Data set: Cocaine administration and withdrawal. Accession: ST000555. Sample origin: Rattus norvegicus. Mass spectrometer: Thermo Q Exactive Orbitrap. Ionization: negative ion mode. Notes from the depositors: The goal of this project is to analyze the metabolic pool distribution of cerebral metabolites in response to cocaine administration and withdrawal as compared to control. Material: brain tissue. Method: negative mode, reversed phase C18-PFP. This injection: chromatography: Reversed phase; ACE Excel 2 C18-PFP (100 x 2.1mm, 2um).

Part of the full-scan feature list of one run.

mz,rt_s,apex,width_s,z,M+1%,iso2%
611.3,314,1.0e4,4,-,-,-
720.5,314,9.6e3,6,-,-,-
231.1,314,8.4e3,3,-,-,-
238.3,314,5.5e4,2,-,-,-
365.2,314,4.3e4,4,-,-,-
939.1,314,3.7e4,5,1,60,-
450.2,314,3.5e4,3,-,-,-
435.3,314,3.4e4,2,-,-,-
361.1,314,3.2e4,3,-,-,-
521.3,314,3.2e4,2,-,-,-
810.2,314,2.5e4,5,-,-,-
392.6,314,2.5e4,2,1,31,-
522.6,314,2.2e4,2,-,-,-
432.2,314,1.8e4,3,-,-,-
545.3,314,1.8e4,3,-,-,-
613.2,314,1.8e4,2,-,-,-
515.2,314,1.7e4,4,-,-,-
145.0,314,1.7e4,2,-,-,-
535.4,314,1.4e4,2,-,-,-
711.4,314,1.2e4,4,-,-,-
787.6,314,1.1e4,2,-,-,-
749.5,314,1.1e4,6,-,-,-
694.9,314,1.1e4,4,-,-,-
405.3,314,1.1e4,3,-,-,-
173.0,314,1.0e4,2,-,-,-
203.0,314,8.8e3,4,-,-,-
483.5,314,7.1e3,2,-,-,-
415.2,315,4.1e4,3,-,-,-
384.4,315,3.8e4,3,-,-,-
449.1,315,3.2e4,2,-,-,-
774.2,315,3.1e4,3,-,-,-
640.6,315,2.7e4,3,-,-,-
656.4,315,2.6e4,3,-,-,-
962.4,315,2.5e4,2,-,-,-
480.3,315,2.5e4,2,-,-,-
334.4,315,2.4e4,2,-,-,-
406.3,315,2.4e4,3,-,-,-
868.2,315,2.2e4,2,-,-,-
958.7,315,2.2e4,3,-,-,-
340.4,315,2.0e4,6,-,-,-
616.4,315,2.0e4,2,-,-,-
493.1,315,1.8e4,2,-,-,-
653.0,315,1.8e4,3,-,-,-
903.2,315,1.7e4,5,-,-,-
410.4,315,1.5e4,3,-,-,-
687.8,315,1.4e4,3,-,-,-
155.2,315,1.3e4,4,-,-,-
697.0,315,1.3e4,3,-,-,-
684.2,315,1.3e4,2,-,-,-
632.2,315,1.2e4,4,-,-,-
988.1,315,1.2e4,3,-,-,-
719.4,315,1.1e4,5,-,-,-
459.2,315,1.0e4,2,-,-,-
795.1,315,1.0e4,4,-,-,-
200.1,315,1.0e4,3,-,-,-
737.4,315,9.1e3,5,-,-,-
598.2,315,3.1e4,4,-,-,-
343.1,315,2.9e4,3,-,-,-
801.2,315,2.3e4,3,-,-,-
646.7,315,2.3e4,3,-,-,-
564.7,315,2.2e4,3,-,-,-
387.3,315,1.9e4,3,-,-,-
638.9,315,1.6e4,3,-,-,-
944.4,315,1.5e4,2,-,-,-
935.0,315,1.4e4,3,-,-,-
373.1,315,1.2e4,6,-,-,-
409.1,315,1.1e4,3,-,-,-
698.2,315,1.1e4,3,-,-,-
733.4,315,9.7e3,5,-,-,-
911.5,315,9.1e3,3,-,-,-
187.2,315,7.6e3,2,-,-,-
959.3,315,7.2e3,4,-,-,-
721.3,315,6.8e3,4,-,-,-
889.2,315,2.7e4,5,-,-,-
800.0,315,2.3e4,3,-,-,-
972.8,315,1.4e4,3,-,-,-
901.9,315,1.4e4,1,-,-,-
992.7,315,1.1e4,6,-,-,-
812.5,315,1.1e4,2,-,-,-
811.7,315,1.1e4,1,-,-,-
954.9,315,8.6e3,3,-,-,-
670.1,315,6.8e3,6,-,-,-
554.0,315,6.5e3,2,-,-,-
875.3,316,4.6e4,5,-,-,-
359.3,316,4.6e4,3,-,-,-
383.2,316,2.7e4,3,-,-,-
698.9,316,2.4e4,3,-,-,-
915.3,316,2.2e4,3,-,-,-
805.9,316,3.7e4,3,-,-,-
372.8,316,3.6e4,2,-,-,-
351.3,316,3.2e4,2,-,-,-
654.5,316,1.5e4,5,-,-,-
304.7,316,1.3e4,4,-,-,-
995.6,316,1.2e4,1,-,-,-
425.4,316,9.2e3,2,-,-,-
682.3,317,4.5e4,2,1,68,-
514.5,317,4.3e4,1,-,-,-
608.3,317,3.2e4,3,-,-,-
423.7,317,2.7e4,1,-,-,-
375.1,317,2.4e4,2,-,-,-
829.7,317,2.0e4,1,-,-,-
675.3,317,1.8e4,3,-,-,-
690.7,317,1.8e4,4,-,-,-
429.3,317,1.7e4,2,-,-,-
867.5,317,1.3e4,6,-,-,-
906.0,317,5.6e4,3,-,-,-
492.3,317,5.1e4,2,-,-,-
242.4,317,3.0e4,1,-,-,-
401.1,317,2.4e4,4,-,-,-
890.3,317,1.5e4,7,-,-,-
561.7,317,8.8e3,2,-,-,-
135.0,317,8.2e3,5,-,-,-
421.3,317,5.5e4,2,-,-,-
848.3,317,4.4e4,1,-,-,-
468.2,317,4.1e4,2,-,-,-
584.0,317,3.3e4,2,-,-,-
876.2,317,3.3e4,1,1,52,-
89.1,317,2.6e4,3,-,-,-
129.1,317,1.5e4,1,-,-,-
294.3,318,4.3e4,3,-,-,-
319.2,318,4.3e4,1,-,-,-
630.2,318,4.1e4,2,-,-,-
642.8,318,3.8e4,3,-,-,-
173.2,318,1.8e4,3,-,-,-
360.2,318,5.2e4,3,-,-,-
101.0,318,2.9e4,2,-,-,-
335.2,318,2.5e4,2,-,-,-
459.4,319,1.6e4,3,-,-,-
314.3,320,5.5e4,4,-,-,-
593.1,323,5.7e4,2,-,-,-
337.4,323,5.0e4,3,-,-,-
312.3,323,4.1e4,5,-,-,-
874.7,324,4.3e4,1,-,-,-
356.4,325,5.5e4,2,-,-,-
928.4,327,4.9e4,2,-,-,-
241.3,328,5.7e4,2,-,-,-
414.9,329,4.6e4,2,-,-,-
971.5,329,4.1e4,4,-,-,-
294.2,329,3.4e4,2,-,-,-
228.2,329,2.2e4,2,-,-,-
505.3,329,2.5e4,2,-,-,-
810.7,329,2.3e4,2,-,-,-
448.6,329,2.2e4,4,-,-,-
229.2,330,5.7e4,2,-,-,-
459.4,330,5.3e4,2,-,-,-
316.4,330,5.1e4,2,-,-,-
872.6,330,4.9e4,1,-,-,-
417.3,330,4.3e4,2,-,-,-
655.0,330,2.5e4,3,-,-,-
734.9,330,2.0e4,2,-,-,-
644.3,330,1.8e4,2,-,-,-
145.1,330,1.4e4,2,-,-,-
895.5,330,5.8e4,3,1,90,-
223.2,330,4.1e4,1,-,-,-
937.8,330,2.1e4,4,-,-,-
675.8,330,2.0e4,3,-,-,-
113.0,330,1.6e4,1,-,-,-
121.0,330,1.5e4,2,-,-,-
885.8,330,1.2e4,1,-,-,-
807.4,330,9.4e3,3,-,-,-
517.6,330,5.1e4,6,-,-,-
647.6,330,4.8e4,5,-,-,-
761.7,330,3.9e4,2,-,-,-
860.2,330,3.8e4,3,-,-,-
257.3,330,3.1e4,3,-,-,-
673.3,330,2.7e4,2,-,-,-
789.5,330,2.7e4,3,-,-,-
667.4,330,2.7e4,3,-,-,-
836.7,330,2.3e4,2,-,-,-
905.2,330,2.1e4,4,-,-,-
909.9,330,2.1e4,3,-,-,-
910.7,330,2.0e4,3,-,-,-
423.3,330,1.9e4,2,-,-,-
781.2,330,1.5e4,3,-,-,-
158.1,330,1.4e4,2,-,-,-
711.4,330,1.3e4,5,-,-,-
159.1,330,8.7e3,3,-,-,-
589.7,331,5.4e4,3,-,-,-
923.4,331,4.7e4,3,-,-,-
381.1,331,4.1e4,2,-,-,-
638.7,331,4.0e4,2,-,-,-
907.1,331,3.5e4,2,-,-,-
524.4,331,3.1e4,4,-,-,-
199.2,331,3.0e4,2,-,-,-
946.5,331,2.4e4,3,-,-,-
405.3,331,2.1e4,2,-,-,-
488.4,331,1.8e4,3,-,-,-
547.5,331,1.7e4,2,-,-,-
512.9,331,1.6e4,3,-,-,-
483.4,331,1.2e4,2,-,-,-
384.4,331,6.7e3,2,-,-,-
945.1,331,4.2e4,2,-,-,-
609.0,331,3.1e4,4,-,-,-
618.3,331,2.5e4,3,-,-,-
791.0,331,2.4e4,3,-,-,-
407.5,331,2.3e4,2,-,-,-
143.1,331,2.2e4,4,-,-,-
597.2,331,2.2e4,4,-,-,-
851.5,331,1.8e4,3,-,-,-
251.2,331,1.7e4,2,-,-,-
382.2,331,1.7e4,2,-,-,-
506.4,331,1.7e4,3,-,-,-
581.3,331,1.6e4,2,-,-,-
753.7,331,1.4e4,2,-,-,-
167.0,331,1.2e4,3,-,-,-
596.6,331,1.0e4,2,-,-,-
941.7,331,9.4e3,4,-,-,-
400.7,331,6.6e3,3,-,-,-
954.1,332,5.1e4,2,-,-,-
349.3,332,4.6e4,2,-,-,-
953.2,332,3.8e4,2,-,-,-
834.6,332,3.6e4,4,-,-,-
350.3,332,3.0e4,2,-,-,-
715.6,332,2.4e4,5,-,-,-
811.7,332,2.4e4,4,1,82,-
380.4,332,2.3e4,3,-,-,-
891.3,332,2.3e4,3,-,-,-
535.8,332,2.3e4,4,-,-,-
731.3,332,1.8e4,3,-,-,-
792.3,332,1.8e4,2,-,-,-
457.5,332,1.6e4,2,-,-,-
806.9,332,1.6e4,2,-,-,-
696.8,332,1.5e4,2,-,-,-
816.4,332,1.4e4,3,-,-,-
795.5,332,1.0e4,2,-,-,-
104.9,332,9.5e3,1,-,-,-
135.1,332,9.3e3,3,-,-,-
609.7,332,9.2e3,3,-,-,-
221.3,332,7.3e3,3,-,-,-
888.5,332,5.4e4,3,-,-,-
898.6,332,3.0e4,3,-,-,-
887.6,332,2.5e4,4,-,-,-
404.5,332,2.2e4,3,-,-,-
438.3,332,2.1e4,4,-,-,-
441.3,332,1.9e4,1,1,38,-
553.3,332,1.8e4,4,-,-,-
582.1,332,1.7e4,3,-,-,-
171.1,332,1.5e4,2,-,-,-
369.3,332,1.4e4,3,-,-,-
963.2,332,1.1e4,2,-,-,-
101.0,332,9.7e3,5,-,-,-
403.4,332,4.6e4,3,-,-,-
893.5,332,3.7e4,3,1,41,-
937.1,332,1.8e4,3,-,-,-
931.1,332,1.5e4,3,-,-,-
730.3,332,1.2e4,1,-,-,-
943.0,332,1.1e4,2,-,-,-
169.1,332,9.7e3,4,-,-,-
312.4,332,7.4e3,2,-,-,-
869.4,332,7.4e3,3,-,-,-
381.7,333,3.6e4,6,-,-,-
674.7,333,2.8e4,3,-,-,-
460.5,333,2.7e4,4,-,-,-
944.2,333,2.5e4,2,-,-,-
372.3,333,2.3e4,2,-,-,-
914.9,333,2.0e4,3,-,-,-
465.5,333,1.7e4,1,-,-,-
706.8,333,1.7e4,1,-,-,-
790.0,333,1.6e4,3,-,-,-
527.4,333,1.5e4,3,-,-,-
741.4,333,1.2e4,3,-,-,-
129.0,333,1.2e4,5,-,-,-
935.9,333,9.4e3,2,-,-,-
669.4,333,8.2e3,3,-,-,-
586.2,333,4.3e4,1,1,32,-
651.5,333,4.2e4,7,-,-,-
606.0,333,3.6e4,2,-,-,-
913.0,333,1.9e4,3,-,-,-
861.3,333,1.8e4,3,-,-,-
680.1,333,1.7e4,2,-,-,-
763.4,333,1.4e4,1,-,-,-
699.6,333,1.3e4,3,-,-,-
845.3,333,1.2e4,3,-,-,-
837.6,333,9.8e3,3,-,-,-
398.3,333,8.2e3,3,-,-,-
633.8,334,4.6e4,4,-,-,-
254.4,334,4.5e4,3,-,-,-
890.2,334,3.5e4,4,-,-,-
554.0,334,2.3e4,1,-,-,-
719.6,334,2.2e4,1,-,-,-
860.5,334,1.5e4,3,-,-,-
183.1,334,1.2e4,2,-,-,-
689.0,334,1.1e4,2,-,-,-
974.5,334,7.7e3,2,-,-,-
642.2,334,4.8e4,3,-,-,-
394.5,334,4.3e4,3,-,-,-
402.3,334,3.5e4,2,-,-,-
511.4,334,2.5e4,2,-,-,-
791.6,334,1.9e4,3,-,-,-
481.4,334,1.8e4,2,1,39,-
275.3,334,1.7e4,2,-,-,-
749.0,334,1.5e4,3,-,-,-
121.1,334,1.3e4,2,-,-,-
596.4,334,1.2e4,2,-,-,-
526.4,334,9.2e3,3,-,-,-
165.2,334,8.1e3,4,-,-,-
446.5,334,5.5e4,6,-,-,-
431.2,334,4.9e4,2,-,-,-
433.4,334,4.3e4,1,-,-,-
448.3,334,3.7e4,6,-,-,-
414.8,334,3.4e4,1,-,-,-
416.4,334,3.3e4,2,-,-,-
878.5,334,3.1e4,2,-,-,-
250.2,334,3.0e4,5,-,-,-
764.5,334,3.0e4,3,-,-,-
849.4,334,2.9e4,1,-,-,-
541.9,334,2.3e4,4,-,-,-
701.6,334,1.9e4,3,-,-,-
141.0,334,1.8e4,1,-,-,-
962.2,334,1.7e4,2,-,-,-
411.1,334,1.3e4,4,-,-,-
671.4,334,1.3e4,3,-,-,-
550.4,335,5.4e4,1,-,-,-
672.6,335,5.3e4,4,-,-,-
351.4,335,4.6e4,3,-,-,-
157.1,335,3.9e4,1,-,-,-
891.3,335,3.7e4,3,-,-,-
654.4,335,2.6e4,3,-,-,-
765.5,335,2.4e4,1,-,-,-
389.4,335,2.3e4,3,-,-,-
692.7,335,2.1e4,1,-,-,-
426.4,335,1.8e4,2,-,-,-
920.4,335,1.5e4,3,-,-,-
994.7,335,1.4e4,3,-,-,-
437.6,335,1.3e4,2,-,-,-
760.7,335,5.2e4,8,-,-,-
353.5,335,2.8e4,3,-,-,-
377.3,335,2.1e4,3,-,-,-
503.3,335,2.1e4,4,-,-,-
563.7,335,4.9e4,2,-,-,-
899.5,335,4.6e4,3,-,-,-
89.0,335,3.4e4,4,-,-,-
368.1,335,3.0e4,3,-,-,-
978.9,335,2.7e4,4,-,-,-
594.3,335,2.4e4,3,-,-,-
461.9,335,2.4e4,4,-,-,-
435.1,335,2.3e4,3,-,-,-
713.5,335,2.1e4,3,-,-,-
406.7,335,2.0e4,3,-,-,-
625.9,335,1.9e4,3,-,-,-
807.5,335,1.8e4,2,-,-,-
879.6,335,1.5e4,5,-,-,-
801.5,336,5.1e4,2,-,-,-
424.4,336,3.9e4,4,-,-,-
325.3,336,3.7e4,4,-,-,-
840.7,336,2.6e4,3,-,-,-
514.5,336,2.5e4,4,-,-,-
187.3,336,2.0e4,3,-,-,-
698.6,336,1.5e4,5,-,-,-
461.3,336,1.3e4,5,-,-,-
395.5,336,5.8e4,5,-,-,-
629.9,336,5.4e4,4,-,-,-
655.7,336,4.0e4,4,1,51,-
672.9,336,3.9e4,4,-,-,-
641.1,336,3.5e4,2,-,-,-
930.0,336,3.5e4,4,-,-,-
836.4,336,3.3e4,5,-,-,-
587.3,336,3.0e4,2,-,-,-
506.6,336,2.5e4,4,-,-,-
531.4,336,2.3e4,4,-,-,-
530.3,336,2.1e4,1,-,-,-
115.0,336,1.8e4,7,-,-,-
375.0,337,4.6e4,4,-,-,-
232.2,337,4.4e4,2,-,-,-
396.5,337,4.3e4,2,-,-,-
473.4,337,3.9e4,3,-,-,-
673.6,337,3.7e4,1,-,-,-
428.5,337,2.2e4,5,-,-,-
763.8,337,2.0e4,5,-,-,-
871.3,337,1.9e4,1,-,-,-
743.6,337,1.8e4,4,-,-,-
434.2,337,1.1e4,4,-,-,-
323.4,337,5.7e4,3,-,-,-
322.5,337,5.4e4,2,-,-,-
792.4,337,3.9e4,2,-,-,-
761.8,337,2.8e4,2,-,-,-
548.2,337,2.5e4,3,-,-,-
487.3,337,2.5e4,3,-,-,-
213.2,337,2.2e4,12,-,-,-
719.6,337,1.7e4,4,-,-,-
95.0,337,1.3e4,3,-,-,-
746.7,337,1.2e4,5,-,-,-
611.5,337,1.0e4,4,-,-,-
263.3,337,8.7e3,9,-,-,-
518.5,337,3.5e4,1,-,-,-
810.6,337,3.3e4,6,-,-,-
542.2,337,3.1e4,2,-,-,-
347.3,337,2.5e4,5,-,-,-
695.0,337,2.5e4,2,-,-,-
928.0,337,2.2e4,2,-,-,-
905.4,337,2.1e4,2,-,-,-
902.9,337,2.1e4,2,-,-,-
121.0,337,2.0e4,2,-,-,-
863.3,337,1.9e4,3,-,-,-
859.5,337,1.8e4,4,-,-,-
638.6,337,1.2e4,2,-,-,-
225.3,338,5.7e4,4,-,-,-
661.9,338,4.0e4,2,-,-,-
688.1,338,2.9e4,8,-,-,-
715.6,338,2.3e4,2,1,53,-
